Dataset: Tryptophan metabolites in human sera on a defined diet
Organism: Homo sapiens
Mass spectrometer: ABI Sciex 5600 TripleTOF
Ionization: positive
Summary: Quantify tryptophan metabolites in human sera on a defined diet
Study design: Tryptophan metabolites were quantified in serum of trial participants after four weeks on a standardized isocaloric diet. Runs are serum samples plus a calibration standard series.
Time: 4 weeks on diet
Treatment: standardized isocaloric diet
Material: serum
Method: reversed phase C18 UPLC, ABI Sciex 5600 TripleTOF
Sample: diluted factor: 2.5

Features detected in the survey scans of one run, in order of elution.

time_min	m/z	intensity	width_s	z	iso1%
3.26	173.097	4.0e2	16	-	-
3.26	141.104	3.0e2	16	-	-
3.26	111.053	2.5e2	9	-	-
3.26	81.075	2.3e2	9	-	-
3.26	156.086	2.3e2	9	-	-
3.26	187.081	1.5e2	30	-	-
3.26	270.921	1.3e2	21	-	-
3.26	218.127	1.1e2	25	-	-
3.26	97.072	9.8e1	14	-	-
3.26	163.129	9.5e1	12	-	-
3.26	123.091	8.1e1	23	-	-
3.26	93.077	7.6e1	16	-	-
3.26	186.132	7.4e1	28	-	-
3.26	201.976	6.4e1	30	-	-
3.26	155.016	5.7e1	28	-	-
3.26	87.051	5.1e1	34	-	-
3.26	111.017	3.8e1	16	-	-
3.30	358.242	8.2e1	9	-	-
3.34	115.086	1.2e2	23	-	-
3.34	143.131	9.3e1	16	-	-
3.34	271.293	8.8e1	23	-	-
3.34	172.007	8.0e1	18	-	-
3.34	75.049	7.5e1	80	-	-
3.34	69.000	3.2e1	16	-	-
3.38	139.088	2.1e2	16	-	-
3.38	111.090	6.7e1	18	-	-
3.38	121.112	5.4e1	25	-	-
3.41	210.946	6.5e2	9	-	-
3.41	177.967	3.0e2	21	-	-
3.41	101.068	2.1e2	14	-	-
3.41	203.113	2.0e2	11	-	-
3.41	141.082	1.5e2	41	-	-
3.41	243.110	1.4e2	11	-	-
3.41	83.056	1.2e2	16	-	-
3.41	190.128	7.0e1	18	-	-
3.41	102.063	5.4e1	21	-	-
3.41	212.945	4.9e1	21	-	-
3.41	128.119	3.5e1	23	-	-
3.45	158.133	2.7e2	11	-	-
3.45	234.116	1.4e2	18	-	-
3.45	288.935	1.1e2	14	-	-
3.49	61.043	4.1e2	124	-	-
3.49	69.998	1.1e2	21	-	-
3.49	137.076	7.0e1	16	-	-
3.49	70.070	5.1e1	34	-	-
3.53	152.085	1.5e2	16	-	-
3.53	82.019	9.3e1	21	-	-
3.53	196.933	8.1e1	28	-	-
3.53	129.983	7.8e1	46	-	-
3.53	88.082	6.4e1	14	-	-
3.53	223.931	5.1e1	9	-	-
3.57	108.972	2.7e1	16	-	-
3.61	219.133	8.3e1	18	-	-
3.61	208.119	4.8e1	34	-	-
3.64	121.039	3.7e2	14	-	-
3.64	327.115	8.5e1	32	-	-
3.64	235.126	7.0e1	11	-	-
3.64	111.972	6.3e1	11	-	-
3.68	73.070	5.4e1	14	-	-
3.72	166.102	4.5e2	7	-	-
3.72	107.058	1.2e2	9	-	-
3.72	200.113	6.5e1	18	-	-
3.76	132.114	3.4e2	11	-	-
3.76	165.071	1.8e2	9	-	-
3.76	155.098	1.6e2	30	-	-
3.76	133.097	1.2e2	18	-	-
3.76	270.309	1.1e2	37	-	-
3.76	253.211	1.1e2	9	-	-
3.76	367.340	9.2e1	14	-	-
3.76	236.197	8.5e1	14	-	-
3.76	371.360	8.5e1	32	-	-
3.76	156.120	7.9e1	14	-	-
3.76	172.995	7.9e1	44	-	-
3.76	392.333	7.2e1	25	-	-
3.76	102.021	6.8e1	60	-	-
3.76	154.981	6.7e1	48	-	-
3.76	144.996	6.3e1	18	-	-
3.76	218.950	6.2e1	21	-	-
3.76	189.979	6.2e1	9	-	-
3.76	191.127	6.0e1	23	-	-
3.76	185.146	5.9e1	9	-	-
3.76	161.027	4.6e1	14	-	-
3.84	163.092	6.0e2	9	-	-
3.84	135.093	4.3e2	9	-	-
3.84	153.106	3.5e2	14	-	-
3.84	177.110	3.3e2	18	-	-
3.84	93.077	1.9e2	7	-	-
3.84	183.120	1.8e2	9	-	-
3.84	258.916	1.6e2	18	-	-
3.84	355.154	1.5e2	32	-	-
3.84	169.115	1.1e2	21	-	-
3.84	171.099	1.1e2	14	-	-
3.84	218.132	1.1e2	25	-	-
3.84	143.093	9.8e1	25	-	-
3.84	155.195	9.4e1	25	-	-
3.84	202.972	9.0e1	28	-	-
3.84	158.169	8.6e1	25	-	-
3.84	213.946	6.3e1	18	-	-
3.84	297.294	6.2e1	23	-	-
3.84	133.114	6.2e1	11	-	-
3.84	242.283	6.0e1	16	-	-
3.84	178.105	5.6e1	34	-	-
3.84	105.964	4.0e1	18	-	-
3.84	138.105	4.0e1	11	-	-
3.87	195.123	4.4e2	9	-	-
3.87	271.147	2.3e2	14	-	-
3.87	107.095	6.8e1	48	-	-
3.87	89.066	5.4e1	18	-	-
3.87	104.016	5.4e1	16	-	-
3.87	132.976	4.8e1	23	-	-
3.91	210.946	4.2e2	37	-	-
3.91	137.073	3.4e2	7	-	-
3.91	465.498	1.9e2	18	-	-
3.91	177.072	1.7e2	16	-	-
3.91	157.110	1.4e2	23	-	-
3.91	126.982	1.4e2	14	-	-
3.91	138.994	1.4e2	9	-	-
3.91	211.130	1.3e2	9	-	-
3.91	139.088	1.3e2	28	-	-
3.91	142.100	1.1e2	28	-	-
3.91	198.133	1.1e2	25	-	-
3.91	118.949	8.3e1	16	-	-
3.91	127.160	6.9e1	30	-	-
3.91	142.953	6.4e1	14	-	-
3.91	122.092	5.9e1	16	-	-
3.95	353.358	4.2e2	32	1	38
3.95	146.074	2.5e2	11	-	-
3.95	227.963	8.1e1	28	-	-
3.95	182.102	7.5e1	23	-	-
3.95	102.063	3.7e1	23	-	-
3.99	270.921	2.2e2	21	-	-
3.99	167.087	2.1e2	16	-	-
3.99	136.935	2.0e2	30	-	-
3.99	182.981	1.9e2	21	-	-
3.99	212.997	1.8e2	18	-	-
3.99	128.982	1.8e2	53	-	-
3.99	174.094	1.6e2	14	-	-
3.99	230.165	1.4e2	9	-	-
3.99	392.335	1.4e2	18	-	-
3.99	161.986	1.3e2	28	-	-
3.99	140.001	1.1e2	16	-	-
3.99	101.948	8.2e1	46	-	-
3.99	309.879	7.8e1	16	-	-
3.99	138.000	6.9e1	14	-	-
3.99	178.141	6.9e1	11	-	-
3.99	103.965	6.0e1	60	-	-
4.03	236.968	4.5e2	30	-	-
4.03	177.966	2.4e2	30	-	-
4.03	115.097	1.2e2	53	-	-
4.03	87.951	9.0e1	25	-	-
4.03	385.353	5.7e1	30	-	-
4.03	159.128	4.8e1	32	-	-
4.03	140.976	4.1e1	30	-	-
4.07	118.096	5.0e2	34	-	-
4.07	170.134	3.3e2	18	-	-
4.07	238.968	2.0e2	14	-	-
4.07	187.081	1.9e2	44	-	-
4.07	258.127	1.8e2	37	-	-
4.07	141.004	1.8e2	11	-	-
4.07	288.935	1.8e2	32	-	-
4.07	171.015	1.6e2	16	-	-
4.07	184.118	1.5e2	18	-	-
4.07	383.344	1.5e2	9	-	-
4.07	140.083	1.4e2	16	-	-
4.07	221.178	1.4e2	14	-	-
4.07	197.935	1.3e2	18	-	-
4.07	358.241	1.2e2	18	-	-
4.07	239.261	1.1e2	16	-	-
4.07	160.112	1.1e2	18	-	-
4.07	179.127	1.1e2	16	-	-
4.07	189.028	1.0e2	23	-	-
4.07	163.091	9.3e1	28	-	-
4.07	172.007	8.3e1	34	-	-
4.07	185.946	7.4e1	32	-	-
4.07	134.083	6.9e1	14	-	-
4.07	207.196	6.4e1	30	-	-
4.10	81.076	4.0e2	11	-	-
4.10	79.060	3.4e2	16	-	-
4.10	225.282	2.2e2	23	-	-
4.10	97.072	2.0e2	18	-	-
4.10	59.052	1.2e2	46	-	-
4.10	144.079	1.0e2	18	-	-
4.10	72.085	6.7e1	62	-	-
4.10	198.099	5.9e1	16	-	-
4.10	265.053	5.1e1	21	-	-
4.10	105.964	2.9e1	18	-	-
4.14	208.966	5.0e2	30	-	-
4.14	220.136	4.3e2	12	1	22
4.14	114.981	4.2e2	87	-	-
4.14	109.073	3.8e2	9	-	-
4.14	279.125	3.6e2	18	-	-
4.14	127.087	3.0e2	12	-	-
4.14	155.122	3.0e2	18	-	-
4.14	229.168	3.0e2	14	-	-
4.14	129.081	2.8e2	44	-	-
4.14	341.135	2.6e2	16	-	-
4.14	111.053	2.6e2	12	-	-
4.14	369.396	2.5e2	14	-	-
4.14	87.051	2.5e2	23	-	-
4.14	125.072	2.2e2	18	-	-
